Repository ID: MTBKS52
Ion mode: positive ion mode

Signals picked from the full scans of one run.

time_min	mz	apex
2.77	171.035	2.5e1
2.78	516.240	4.1e1
2.82	141.961	3.4e1
2.83	186.966	2.1e1
2.85	111.026	1.9e1
2.86	132.106	5.5e1
2.88	189.126	7.2e1
2.88	143.121	2.6e1
2.88	401.207	2.2e1
2.88	816.421	3.2e1
2.90	235.150	4.9e1
2.90	363.165	3.6e1
2.90	347.194	2.4e1
2.91	360.218	5.1e1
2.92	247.133	4.3e1
2.93	342.217	7.0e1
2.93	229.162	4.3e1
2.93	314.192	4.1e1
2.94	141.962	3.2e1
2.96	332.227	3.7e1
2.96	213.166	2.4e1
3.01	111.022	1.9e1
3.04	213.166	2.1e1
3.04	303.122	1.6e1
3.05	302.212	4.7e1
3.07	198.005	2.3e1
3.09	253.126	7.6e1
3.09	434.174	1.9e1
3.10	113.967	5.6e1
3.13	265.157	5.6e1
3.13	186.964	2.9e1
3.13	379.145	1.8e1
3.14	116.072	2.8e1
3.16	130.971	4.4e1
3.17	111.022	2.6e1
3.17	288.200	2.1e1
3.19	318.170	2.1e1
3.19	166.094	1.8e1
3.20	146.063	6.4e1
3.20	263.148	5.1e1
3.20	159.096	3.5e1
3.20	192.070	2.3e1
3.20	190.087	3.5e1
3.21	140.050	2.0e1
3.22	483.051	4.8e1
3.22	231.069	2.4e1
3.22	165.059	2.1e1
3.24	177.059	2.0e1
3.25	599.169	3.3e1
3.29	281.122	2.1e1
3.30	158.009	2.7e1
3.31	374.226	4.4e1
3.31	277.123	6.0e1
3.35	757.230	5.6e1
3.35	222.123	2.9e1
3.36	263.146	3.9e1
3.37	209.158	3.6e1
3.38	190.055	4.0e1
3.38	363.107	2.2e1
3.39	600.165	3.6e1
3.40	551.923	6.7e1
3.40	113.967	5.5e1
3.40	141.966	2.9e1
3.40	259.119	2.5e1
3.40	389.241	2.1e1
3.41	158.005	2.2e1
3.43	444.212	3.0e1
3.44	743.213	2.8e1
3.44	503.225	2.2e1
3.45	727.204	2.3e1
3.46	303.156	1.8e1
3.48	128.956	4.0e1
3.48	344.191	1.8e1
3.50	128.954	4.7e1
3.50	473.263	2.4e1
3.51	433.236	3.8e1
3.53	158.009	2.7e1
3.53	259.107	2.7e1
3.53	141.963	3.4e1
3.55	347.136	7.6e1
3.55	163.101	6.4e1
3.55	594.809	5.4e1
3.55	117.093	4.9e1
3.55	127.079	4.5e1
3.55	457.114	3.6e1
3.56	334.039	5.2e1
3.56	370.209	3.4e1
3.56	139.033	2.2e1
3.56	263.145	2.1e1
3.56	487.574	2.0e1
3.58	295.135	5.9e1
3.59	245.195	3.9e1
3.60	634.066	4.4e1
3.60	681.084	2.3e1
3.60	724.072	2.2e1
3.60	1794.393	2.1e1
3.60	693.088	2.1e1
3.61	597.159	5.7e1
3.61	607.609	5.2e1
3.61	603.138	4.5e1
3.61	141.963	2.3e1
3.61	1797.369	1.8e1
3.62	338.550	2.4e1
3.62	318.036	2.0e1
3.64	436.179	4.4e1
3.64	369.122	3.0e1
3.66	468.122	5.6e1
3.66	431.099	2.9e1
3.66	845.201	2.7e1
3.67	727.213	4.7e1
3.67	452.167	4.3e1
3.67	565.164	3.2e1
3.67	347.088	1.8e1
3.67	393.160	1.8e1
3.68	293.124	7.4e1
3.69	147.049	4.9e1
3.69	111.022	2.8e1
3.70	656.197	6.1e1
3.70	359.235	2.1e1
3.70	774.224	4.8e1
3.71	401.166	7.5e1
3.72	580.138	3.8e1
3.72	744.229	2.5e1
3.73	130.970	3.8e1
3.73	438.210	2.1e1
3.73	459.292	2.0e1
3.75	186.963	3.0e1
3.76	245.195	5.4e1
3.76	409.197	4.5e1
3.76	668.348	3.9e1
3.77	452.174	5.0e1
3.77	266.159	2.5e1
3.78	585.928	2.8e1
3.79	581.395	5.4e1
3.79	603.141	5.3e1
3.79	635.078	5.1e1
3.79	609.115	4.1e1
3.80	585.157	5.8e1
3.80	681.080	5.1e1
3.80	1739.429	4.5e1
3.80	1217.220	4.3e1
3.80	1185.272	3.4e1
3.80	1184.287	2.0e1
3.80	683.085	1.7e1
3.81	680.082	5.4e1
3.81	1794.372	4.6e1
3.81	1796.393	3.8e1
3.81	461.113	3.0e1
3.81	608.608	4.9e1
3.81	406.168	4.7e1
3.81	1193.311	3.2e1
3.81	629.151	2.4e1
3.81	318.037	1.9e1
3.81	607.108	1.9e1
3.82	724.069	2.8e1
3.83	607.610	7.2e1
3.83	1216.218	5.8e1
3.83	1796.366	2.6e1
3.83	675.083	1.9e1
3.84	682.094	2.1e1
3.84	263.142	2.0e1
3.85	634.074	4.6e1
3.85	1193.294	3.0e1
3.85	1183.297	2.7e1
3.85	615.144	2.3e1
3.86	1217.236	3.5e1
3.86	1194.271	2.2e1
3.86	634.573	1.7e1
3.87	1199.233	4.6e1
3.88	566.662	4.9e1
3.88	592.121	3.3e1
3.88	599.619	2.4e1
3.88	111.021	1.9e1
3.89	1710.478	4.7e1
3.89	1130.320	4.5e1
3.89	341.145	2.9e1
3.89	128.955	2.6e1
3.90	169.054	3.0e1
3.90	773.226	2.1e1
3.90	549.149	1.8e1
3.91	757.211	6.9e1
3.91	458.227	5.2e1
3.91	1175.327	4.1e1
3.91	745.358	1.7e1
3.92	486.265	2.8e1
3.92	615.171	7.3e1
3.92	1243.301	4.1e1
3.92	667.094	3.9e1
3.92	1884.413	3.4e1
3.93	627.166	7.0e1
3.93	625.156	2.4e1
3.93	1259.275	2.1e1
3.94	515.147	7.5e1
3.94	649.120	3.5e1
3.94	333.047	2.1e1
3.94	616.858	1.8e1
3.95	545.049	3.1e1
3.95	662.082	2.0e1
3.96	787.216	6.4e1
3.96	141.962	1.9e1
